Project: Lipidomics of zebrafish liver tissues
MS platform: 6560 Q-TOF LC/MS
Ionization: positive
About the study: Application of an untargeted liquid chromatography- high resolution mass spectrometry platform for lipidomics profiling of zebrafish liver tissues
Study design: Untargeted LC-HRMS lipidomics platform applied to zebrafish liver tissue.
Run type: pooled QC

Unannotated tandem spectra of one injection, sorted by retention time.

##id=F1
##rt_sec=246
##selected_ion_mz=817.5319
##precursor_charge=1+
465.2607, 38
501.0479, 52
603.3225, 97
737.5714, 1000
738.5766, 202

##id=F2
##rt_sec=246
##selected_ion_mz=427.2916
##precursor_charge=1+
67.0515, 353
324.3243, 1000
324.9643, 171
325.3219, 151

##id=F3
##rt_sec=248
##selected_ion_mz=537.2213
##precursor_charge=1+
95.0840, 515
109.0647, 146
135.0763, 127
209.1117, 117
261.0727, 80
373.2108, 1000
463.3451, 100
477.9796, 37
520.0803, 71

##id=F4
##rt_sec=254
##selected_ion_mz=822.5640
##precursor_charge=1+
104.1069, 118
386.3161, 102
465.2334, 293
487.2824, 282
546.3531, 1000
640.4598, 38
748.5827, 82

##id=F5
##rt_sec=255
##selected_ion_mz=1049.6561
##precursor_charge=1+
104.1061, 222
261.2379, 42
488.2752, 34
546.3561, 1000
547.3560, 110
548.0651, 55
617.3654, 43
968.0672, 44
1049.6544, 453

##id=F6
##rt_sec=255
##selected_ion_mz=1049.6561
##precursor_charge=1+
415.2760, 137
487.2775, 164
546.3563, 408
547.3492, 56
725.4053, 49
1049.6528, 1000

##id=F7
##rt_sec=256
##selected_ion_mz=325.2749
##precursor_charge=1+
62.0555, 327
183.9823, 695
293.1703, 1000
295.3120, 945

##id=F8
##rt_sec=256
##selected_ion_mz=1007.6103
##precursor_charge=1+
461.2552, 94
500.1697, 61
504.3023, 358
505.3007, 59
525.3660, 168
526.2849, 1000
526.3676, 49
527.2764, 51
528.6260, 51
1007.6005, 262

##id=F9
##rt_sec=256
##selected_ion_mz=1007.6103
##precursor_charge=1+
465.2348, 39
481.2071, 105
504.3045, 157
505.0829, 30
525.3746, 100
526.2881, 364
546.3467, 48
558.2183, 87
947.5426, 42
1007.6048, 1000

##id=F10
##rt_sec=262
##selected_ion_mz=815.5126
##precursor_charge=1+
89.0594, 82
189.0483, 69
273.1481, 46
323.1805, 67
664.5753, 125
682.5802, 54
683.5819, 172
709.4321, 46
727.4757, 41
815.5051, 1000

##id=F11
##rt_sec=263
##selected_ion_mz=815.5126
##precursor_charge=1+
514.2841, 69
674.4919, 26
682.5896, 107
711.1241, 20
735.6348, 92
775.7968, 68
815.5060, 1000

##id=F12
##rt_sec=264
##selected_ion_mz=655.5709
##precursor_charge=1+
71.0846, 50
171.1149, 77
299.1966, 75
325.2097, 1000
363.2985, 61
381.3176, 170
415.3387, 53
557.4133, 65
637.5528, 168
655.5631, 263

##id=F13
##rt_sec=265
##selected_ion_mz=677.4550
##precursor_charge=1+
174.1465, 80
184.0689, 110
205.1192, 128
325.2082, 364
339.2463, 30
375.2232, 1000
536.6998, 90
677.4523, 159

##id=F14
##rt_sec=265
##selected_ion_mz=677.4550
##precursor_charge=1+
325.2048, 165
375.2240, 831
376.2256, 27
677.4455, 1000

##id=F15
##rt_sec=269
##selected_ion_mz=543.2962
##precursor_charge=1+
64.9778, 109
98.9203, 124
104.1058, 194
197.0796, 106
318.8532, 49
424.4482, 119
543.2952, 1000

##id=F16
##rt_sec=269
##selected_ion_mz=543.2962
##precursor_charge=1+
95.0839, 295
104.9915, 234
245.1304, 105
291.1898, 48
297.1325, 59
379.2777, 400
543.2918, 1000

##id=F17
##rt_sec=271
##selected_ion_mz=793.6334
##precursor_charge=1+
81.0186, 272
136.0732, 116
150.0836, 125
193.1434, 134
206.1477, 186
220.1658, 195
221.1735, 1000
250.1768, 853
266.1746, 312
362.2988, 712

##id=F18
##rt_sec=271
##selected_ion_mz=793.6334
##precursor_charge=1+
220.1640, 465
221.1752, 922
222.1835, 213
248.1612, 101
249.1689, 106
250.1784, 583
266.1739, 472
362.3008, 351
408.3084, 1000
409.3136, 107

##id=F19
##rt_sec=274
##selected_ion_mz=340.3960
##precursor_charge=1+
81.0712, 238
340.3939, 1000

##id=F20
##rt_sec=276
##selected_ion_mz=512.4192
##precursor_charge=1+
71.0834, 1000
133.0826, 715
222.9623, 883
235.1141, 972
301.2703, 691
327.1965, 735
327.3157, 395

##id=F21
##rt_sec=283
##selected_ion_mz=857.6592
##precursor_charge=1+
101.0576, 118
301.2096, 521
357.0636, 96
442.1260, 180
575.2661, 135
579.4393, 120
579.8828, 67
626.8273, 138
717.3928, 81
857.6515, 1000

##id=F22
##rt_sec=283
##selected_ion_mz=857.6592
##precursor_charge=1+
89.0568, 300
301.2116, 230
350.2301, 45
579.4311, 70
716.5298, 82
857.6523, 1000

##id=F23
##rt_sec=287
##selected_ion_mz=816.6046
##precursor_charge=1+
184.0738, 168
189.1644, 46
381.3388, 46
665.5845, 218
683.5994, 1000
684.5980, 210
757.4411, 107

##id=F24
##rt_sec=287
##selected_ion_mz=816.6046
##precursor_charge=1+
273.2205, 91
683.5957, 1000
684.5975, 488
701.6080, 291
702.6066, 300
736.6426, 525
763.5491, 55
783.5517, 108
798.5580, 100

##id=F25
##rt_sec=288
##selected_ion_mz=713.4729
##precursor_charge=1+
81.0672, 230
195.0963, 47
294.9494, 94
327.2262, 1000
328.2247, 166
351.1735, 49
365.1932, 111
567.2544, 80
631.4637, 252
713.4758, 465

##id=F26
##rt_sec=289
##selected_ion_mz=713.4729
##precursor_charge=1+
170.0819, 83
327.2197, 177
459.3000, 169
631.4658, 282
678.4641, 44
713.4695, 1000

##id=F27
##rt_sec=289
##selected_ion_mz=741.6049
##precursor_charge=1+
184.0690, 123
353.2278, 74
436.3233, 59
437.2312, 144
438.3052, 145
497.1947, 102
521.3350, 50
741.5977, 1000

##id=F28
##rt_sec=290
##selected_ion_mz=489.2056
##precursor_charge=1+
99.0612, 179
211.0916, 167
305.1786, 83
341.1516, 162
431.2246, 155
453.2219, 53
455.2155, 94
489.2032, 1000

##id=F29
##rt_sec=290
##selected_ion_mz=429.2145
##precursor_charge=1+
203.0885, 173
311.2935, 29
317.0912, 56
369.1858, 104
429.2083, 1000

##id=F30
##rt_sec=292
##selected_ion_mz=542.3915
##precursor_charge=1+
107.9660, 46
169.0487, 120
219.1752, 1000
220.1779, 190
239.2376, 135
295.1525, 61
330.3701, 52
457.1772, 191
480.3776, 97

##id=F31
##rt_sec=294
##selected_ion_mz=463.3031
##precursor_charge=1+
104.9940, 593
107.0163, 206
329.2399, 131
381.2984, 1000
382.3033, 37
403.2778, 115
415.2045, 61
445.3665, 124

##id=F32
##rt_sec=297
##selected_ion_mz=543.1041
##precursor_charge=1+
71.0865, 145
184.9864, 234
209.1132, 181
285.0503, 259
311.2555, 117
313.1564, 77
357.8293, 38
543.0994, 1000

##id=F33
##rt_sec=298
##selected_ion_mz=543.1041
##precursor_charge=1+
123.0400, 93
133.0839, 62
134.0892, 54
177.1312, 51
269.1400, 61
431.2567, 45
441.3258, 94
477.3263, 47
525.8909, 32
543.1006, 1000

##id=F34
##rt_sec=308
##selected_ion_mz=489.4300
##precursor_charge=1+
97.1018, 38
165.0909, 1000
177.0912, 37
217.1454, 63
321.1237, 238
322.1263, 78
377.1885, 115
378.1954, 38
428.3670, 88
489.4251, 217

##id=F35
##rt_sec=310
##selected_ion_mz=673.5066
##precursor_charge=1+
337.2336, 135
415.0329, 131
469.9518, 114
475.4754, 53
476.4707, 195
493.4828, 278
551.0157, 124
638.3936, 155
655.5323, 187
673.5020, 1000

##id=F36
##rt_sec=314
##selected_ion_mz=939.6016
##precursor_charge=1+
120.0501, 49
265.0754, 116
939.5954, 1000

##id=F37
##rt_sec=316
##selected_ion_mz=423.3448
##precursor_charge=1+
155.0969, 317
223.1175, 159
391.3120, 115
407.3354, 87
423.3407, 1000

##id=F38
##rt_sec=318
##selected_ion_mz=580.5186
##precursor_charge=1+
104.1091, 613
135.0782, 174
147.0622, 92
283.1730, 114
341.1371, 191
342.0178, 138
423.3330, 310
504.1025, 147
563.4221, 177
580.5123, 1000

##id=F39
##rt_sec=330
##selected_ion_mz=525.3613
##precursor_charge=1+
285.1530, 246
314.1905, 80
508.4758, 42
509.4005, 213
525.3585, 1000

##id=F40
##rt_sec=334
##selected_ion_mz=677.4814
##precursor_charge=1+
172.1051, 101
190.1694, 285
192.1788, 115
298.3437, 50
338.2766, 133
339.2434, 286
345.1471, 41
375.2415, 125
413.2230, 79
677.4750, 1000

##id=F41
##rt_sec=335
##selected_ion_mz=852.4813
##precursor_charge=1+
184.0716, 1000
205.0844, 63
299.0359, 72
575.5043, 351
576.1396, 53
609.4818, 99
765.4425, 342
766.4575, 51
767.5115, 56
852.4740, 735

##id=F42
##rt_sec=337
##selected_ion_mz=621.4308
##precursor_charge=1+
71.0854, 118
147.1137, 76
193.1195, 55
251.1097, 79
281.0522, 22
339.2868, 62
340.2863, 87
621.4264, 1000

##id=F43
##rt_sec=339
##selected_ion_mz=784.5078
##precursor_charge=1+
184.0744, 129
313.2772, 96
599.5043, 467
600.5091, 220
643.4744, 1000
644.4734, 107
724.5209, 90
784.5022, 563

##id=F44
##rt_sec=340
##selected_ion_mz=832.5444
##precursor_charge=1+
120.9629, 229
184.0731, 1000
186.0764, 228
207.9993, 197
241.2133, 86
336.2016, 150
625.5068, 81
649.4628, 138
746.4651, 95
832.5551, 774

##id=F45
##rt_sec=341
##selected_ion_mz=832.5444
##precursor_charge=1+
184.0729, 423
207.9974, 86
556.4124, 85
647.5029, 101
648.4894, 98
832.5477, 1000

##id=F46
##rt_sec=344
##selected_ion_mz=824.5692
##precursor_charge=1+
128.1089, 340
146.9845, 108
184.0742, 1000
230.2482, 260
516.2822, 103
639.4741, 41
639.5287, 353
641.4547, 182
806.5604, 179
806.6539, 160

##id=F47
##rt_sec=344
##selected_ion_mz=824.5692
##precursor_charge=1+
184.0740, 584
498.3368, 75
551.5185, 41
637.5208, 75
639.5302, 309
641.4528, 86
765.4455, 203
806.5654, 311
824.5806, 1000

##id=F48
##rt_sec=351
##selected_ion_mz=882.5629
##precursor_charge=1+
184.0760, 408
185.0765, 862
186.0750, 784
220.1066, 472
604.5328, 558
800.5140, 1000

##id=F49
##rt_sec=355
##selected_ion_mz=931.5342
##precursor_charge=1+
300.9863, 136
396.3149, 117
653.5459, 72
654.5580, 286
723.4141, 59
821.5593, 28
931.5317, 1000

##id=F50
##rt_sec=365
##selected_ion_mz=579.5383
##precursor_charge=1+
109.1032, 84
308.2302, 156
480.6592, 112
506.3860, 43
544.4492, 62
579.5351, 1000

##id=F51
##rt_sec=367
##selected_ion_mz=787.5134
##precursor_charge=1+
120.9642, 39
197.1296, 106
337.2695, 11
363.2898, 41
603.5320, 26
646.4814, 16
647.5059, 1000
647.9670, 21
785.6118, 16
787.5220, 382

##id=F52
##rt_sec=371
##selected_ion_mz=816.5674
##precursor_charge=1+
184.0729, 1000
631.5681, 281
632.5757, 503
675.5381, 759
757.4812, 591
804.5420, 905

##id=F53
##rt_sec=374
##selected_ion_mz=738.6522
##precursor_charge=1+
86.0964, 50
98.9842, 23
104.1086, 12
125.0014, 11
184.0738, 1000
185.0762, 48
597.4881, 170
598.4879, 70
662.5614, 11
738.6485, 921

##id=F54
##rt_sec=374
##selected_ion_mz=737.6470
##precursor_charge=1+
60.0803, 14
184.0744, 1000
284.2651, 40
393.2358, 27
597.4894, 269
720.6313, 43
737.6403, 151

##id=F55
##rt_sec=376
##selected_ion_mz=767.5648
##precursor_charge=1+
62.0594, 65
184.0731, 698
185.0774, 244
186.0813, 122
213.1603, 65
624.5078, 97
625.5101, 122
626.5155, 1000
627.5258, 57
767.5756, 315

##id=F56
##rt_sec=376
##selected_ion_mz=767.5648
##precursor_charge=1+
79.0548, 79
184.0740, 950
313.2774, 26
624.5003, 190
625.5148, 141
626.5140, 1000
626.6038, 38
627.5164, 51
767.5624, 803

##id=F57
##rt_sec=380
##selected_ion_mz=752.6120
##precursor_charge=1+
60.0829, 16
86.0952, 51
184.0734, 1000
611.5020, 103
612.5134, 23
752.6074, 323

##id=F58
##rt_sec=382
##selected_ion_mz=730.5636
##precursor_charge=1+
105.0695, 190
133.1060, 80
143.0841, 164
184.0748, 1000
185.0765, 130
209.1376, 116
223.1536, 76
235.1484, 199
385.2738, 275
386.2724, 103

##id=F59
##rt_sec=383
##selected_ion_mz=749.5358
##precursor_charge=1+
184.0723, 128
266.2878, 105
364.2610, 305
365.2640, 431
385.2744, 655
386.2760, 777
509.2874, 140
608.5121, 273
609.5218, 93
749.5317, 1000

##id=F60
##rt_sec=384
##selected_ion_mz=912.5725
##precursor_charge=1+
184.0727, 159
308.2616, 86
386.2551, 86
647.5051, 110
651.6437, 114
830.5684, 1000
831.5671, 219
831.7183, 49
912.5622, 204

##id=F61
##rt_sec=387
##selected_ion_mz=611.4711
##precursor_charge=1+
221.0869, 68
281.0480, 90
282.0501, 164
282.2784, 204
283.2656, 160
355.0699, 365
356.0727, 198
357.0703, 176
491.1974, 58
611.4652, 1000

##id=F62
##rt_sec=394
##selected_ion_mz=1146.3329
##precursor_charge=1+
73.0461, 253
355.0703, 185
356.0669, 173
371.0995, 872
372.1020, 182
429.0862, 230
443.1371, 207
503.1036, 456
577.1306, 184
1146.3240, 1000

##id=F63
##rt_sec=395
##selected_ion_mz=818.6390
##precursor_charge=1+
128.1147, 59
145.1016, 30
184.0127, 32
184.0730, 883
185.0730, 46
354.2784, 40
677.5497, 1000
678.5522, 87
760.5851, 465
761.5835, 69

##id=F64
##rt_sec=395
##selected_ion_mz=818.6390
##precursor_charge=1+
184.0714, 515
354.2770, 54
367.3184, 71
490.3313, 81
677.5478, 1000
678.5555, 171
696.0114, 34
759.5100, 41
760.5833, 518
761.5756, 75

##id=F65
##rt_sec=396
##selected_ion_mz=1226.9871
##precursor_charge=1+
264.2706, 26
528.5101, 31
546.5258, 1000
547.5248, 144
564.5368, 597
564.6506, 37
565.5368, 76
855.3982, 36

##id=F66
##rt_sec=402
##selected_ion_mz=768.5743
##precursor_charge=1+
85.1016, 49
146.9817, 68
184.0732, 82
330.2829, 57
341.3055, 172
563.5381, 64
627.5352, 1000
628.5384, 168
709.5151, 542
710.5167, 49

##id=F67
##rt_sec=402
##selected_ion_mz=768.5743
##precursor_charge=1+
69.0691, 26
86.0959, 38
158.8215, 25
203.1789, 20
341.3075, 42
563.5409, 50
627.5364, 1000
628.5381, 178
709.5176, 98
710.5157, 47

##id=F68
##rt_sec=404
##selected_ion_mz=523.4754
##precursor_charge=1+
67.0562, 132
523.4722, 1000

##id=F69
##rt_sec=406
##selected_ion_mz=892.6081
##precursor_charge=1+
71.0858, 24
86.0979, 46
104.1067, 27
146.9829, 63
184.0751, 60
627.5286, 46
751.5247, 119
810.5986, 1000
811.5978, 196
892.6001, 143

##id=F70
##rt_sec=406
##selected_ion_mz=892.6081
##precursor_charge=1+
345.9489, 17
627.5401, 21
639.0682, 36
751.5302, 86
810.5978, 425
811.5984, 110
812.5891, 28
834.6524, 29
892.6006, 1000

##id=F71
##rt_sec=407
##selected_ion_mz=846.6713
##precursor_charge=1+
104.1040, 61
184.0715, 1000
185.0771, 24
231.1377, 19
705.5767, 240
706.5782, 121
774.0732, 31
788.6154, 728
789.6235, 201
841.5536, 43

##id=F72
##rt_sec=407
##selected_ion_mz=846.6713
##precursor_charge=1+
86.0953, 12
184.0724, 159
705.5800, 48
784.5829, 13
788.6159, 1000
789.6195, 256

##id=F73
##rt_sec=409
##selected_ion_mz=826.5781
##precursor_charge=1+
86.0968, 210
162.9562, 226
174.0971, 61
184.0739, 168
475.3380, 74
542.2962, 50
605.5444, 60
767.5027, 473
768.5093, 110
826.5697, 1000

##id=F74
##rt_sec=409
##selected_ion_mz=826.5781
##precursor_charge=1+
86.0948, 77
148.9825, 25
162.9568, 66
184.0754, 101
553.6135, 33
561.4429, 118
605.5502, 40
609.5001, 38
767.4938, 76
826.5729, 1000

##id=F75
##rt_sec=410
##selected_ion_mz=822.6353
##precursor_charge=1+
69.0691, 64
71.0842, 100
86.0973, 34
167.9805, 53
184.0734, 1000
639.5903, 29
681.5770, 292
682.5826, 31
763.5814, 178
810.5997, 30

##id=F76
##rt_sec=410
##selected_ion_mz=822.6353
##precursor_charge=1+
86.0951, 105
95.0854, 81
184.0735, 636
243.2476, 32
639.5451, 26
680.5709, 67
681.5813, 249
682.1274, 37
810.5992, 151
822.6442, 1000

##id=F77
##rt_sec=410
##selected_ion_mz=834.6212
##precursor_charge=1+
86.0943, 204
124.9979, 43
146.9786, 103
184.0732, 1000
651.5841, 75
693.5759, 96
775.5827, 126
776.5905, 115
777.6129, 42
834.6094, 821

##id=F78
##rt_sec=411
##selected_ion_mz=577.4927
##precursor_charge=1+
80.0546, 462
89.0591, 379
209.1158, 441
235.0971, 563
265.2489, 514
299.2561, 1000
313.2707, 482
356.0709, 561

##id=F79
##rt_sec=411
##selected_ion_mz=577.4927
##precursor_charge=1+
96.0875, 336
196.1220, 1000
289.2817, 129
305.2469, 643
560.2686, 428

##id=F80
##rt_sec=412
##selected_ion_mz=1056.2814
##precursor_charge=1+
221.0812, 126
281.0484, 294
297.0781, 193
341.0133, 290
355.0694, 878
356.0702, 143
371.0994, 1000
429.0874, 694
445.1178, 458
1056.2745, 141

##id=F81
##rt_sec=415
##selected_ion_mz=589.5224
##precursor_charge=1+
60.0576, 150
95.0872, 185
137.1317, 102
153.1245, 321
314.2750, 298
315.2809, 146
316.2821, 151
369.3475, 172
370.3557, 259
589.5248, 1000

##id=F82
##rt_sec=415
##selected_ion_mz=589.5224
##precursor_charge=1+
81.0697, 170
138.1357, 373
211.1432, 453
314.2707, 273
315.2816, 150
316.2835, 332
340.2929, 156
369.3506, 1000
370.3508, 334
554.5124, 288

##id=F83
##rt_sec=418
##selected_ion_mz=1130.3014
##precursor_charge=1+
281.0493, 269
341.0168, 110
355.0695, 881
371.0998, 1000
372.1030, 128
429.0886, 638
445.1183, 482
446.1169, 122
519.1431, 114
1130.2921, 93

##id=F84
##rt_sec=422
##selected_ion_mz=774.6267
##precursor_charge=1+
76.0753, 30
109.1007, 93
110.1029, 41
124.9944, 75
184.0732, 1000
185.0743, 83
194.0451, 46
633.5808, 960
634.5857, 196
774.6268, 140

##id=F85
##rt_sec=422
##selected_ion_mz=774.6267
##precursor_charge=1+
71.0847, 49
111.1150, 30
124.9995, 37
184.0725, 558
185.0763, 76
536.4009, 32
633.5822, 1000
634.5872, 228
710.0786, 31
774.6313, 608

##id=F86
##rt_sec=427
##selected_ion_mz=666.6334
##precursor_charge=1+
60.0435, 439
282.2792, 175
338.2771, 200
339.2911, 618
340.2937, 162
367.3194, 881
631.5626, 1000
632.5667, 161
648.6293, 446
666.6369, 218

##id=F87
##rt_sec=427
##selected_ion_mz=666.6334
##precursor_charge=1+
109.1003, 100
311.2944, 115
339.2877, 790
340.2878, 114
367.3203, 739
631.5667, 1000
632.5665, 141
648.6292, 373
649.5694, 144
666.6387, 487

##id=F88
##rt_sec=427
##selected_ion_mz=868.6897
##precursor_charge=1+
76.0743, 156
184.0763, 242
196.8671, 120
201.1124, 40
283.2015, 37
595.4760, 44
603.5008, 44
619.5205, 28
755.6213, 28
868.6830, 1000

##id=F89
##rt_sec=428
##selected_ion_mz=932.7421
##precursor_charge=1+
211.1537, 204
270.3158, 453
571.4663, 334
597.4865, 396
601.5126, 234
613.4802, 207
897.6921, 226
897.7884, 222
915.7130, 559
932.7391, 1000

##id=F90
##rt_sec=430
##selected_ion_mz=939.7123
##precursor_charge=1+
95.0878, 23
263.2361, 42
311.2410, 74
319.2213, 105
326.2231, 40
341.2108, 28
601.4726, 54
659.5263, 71
712.4246, 20
939.7078, 1000

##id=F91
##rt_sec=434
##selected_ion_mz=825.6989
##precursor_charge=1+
151.0485, 158
165.0935, 216
184.0734, 875
264.2683, 296
526.4113, 346
632.6033, 152
645.6369, 529
646.6439, 397
647.6500, 237
825.6910, 1000

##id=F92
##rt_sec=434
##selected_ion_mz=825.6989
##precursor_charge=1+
82.0639, 43
184.0699, 87
278.2831, 42
339.2849, 54
526.4097, 70
606.5447, 49
645.6326, 116
765.6060, 69
808.7048, 217
825.6997, 1000

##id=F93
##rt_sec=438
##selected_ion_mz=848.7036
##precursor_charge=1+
143.0820, 58
184.0734, 52
221.0818, 53
223.0796, 53
296.1023, 43
535.4693, 63
559.4722, 41
575.4982, 137
577.4767, 70
848.6933, 1000

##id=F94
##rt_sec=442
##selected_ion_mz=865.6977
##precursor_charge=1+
83.0851, 41
108.0870, 55
550.4913, 87
552.5015, 46
566.4865, 62
570.4558, 114
609.4548, 43
848.6757, 69
848.7860, 41
865.6973, 1000

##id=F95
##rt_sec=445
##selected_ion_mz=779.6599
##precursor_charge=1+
165.0913, 1000
166.0919, 23
184.0744, 21
351.2932, 68
355.0708, 25
429.3706, 85
598.2410, 24
719.5790, 41
721.5704, 62
779.6557, 337

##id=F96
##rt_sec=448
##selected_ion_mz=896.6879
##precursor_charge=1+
270.1042, 36
281.1756, 37
327.2927, 49
601.5192, 20
605.5450, 49
614.4291, 26
615.4480, 17
615.4920, 23
641.5047, 20
896.6840, 1000

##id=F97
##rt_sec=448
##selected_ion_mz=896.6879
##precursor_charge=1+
95.0863, 17
118.0709, 26
237.2234, 24
238.1662, 14
285.2264, 19
578.5209, 14
603.5426, 20
615.4996, 31
879.7351, 16
896.6829, 1000

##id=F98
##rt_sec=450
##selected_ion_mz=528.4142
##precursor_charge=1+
89.0612, 1000
133.0851, 259
177.1140, 134
227.0570, 94
371.2281, 367
372.2305, 319
511.3840, 651
512.3961, 54
528.4169, 546

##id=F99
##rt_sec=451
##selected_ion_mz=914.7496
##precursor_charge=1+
121.1020, 496
285.2236, 412
313.2756, 414
569.4557, 789
577.5203, 741
595.4757, 1000
601.5216, 912
615.4997, 813
641.5189, 577
647.4993, 439

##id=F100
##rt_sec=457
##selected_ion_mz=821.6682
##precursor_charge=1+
356.0714, 216
541.4197, 84
544.4415, 60
566.4232, 47
569.4457, 187
571.4680, 51
610.3146, 231
767.7913, 65
821.6613, 1000
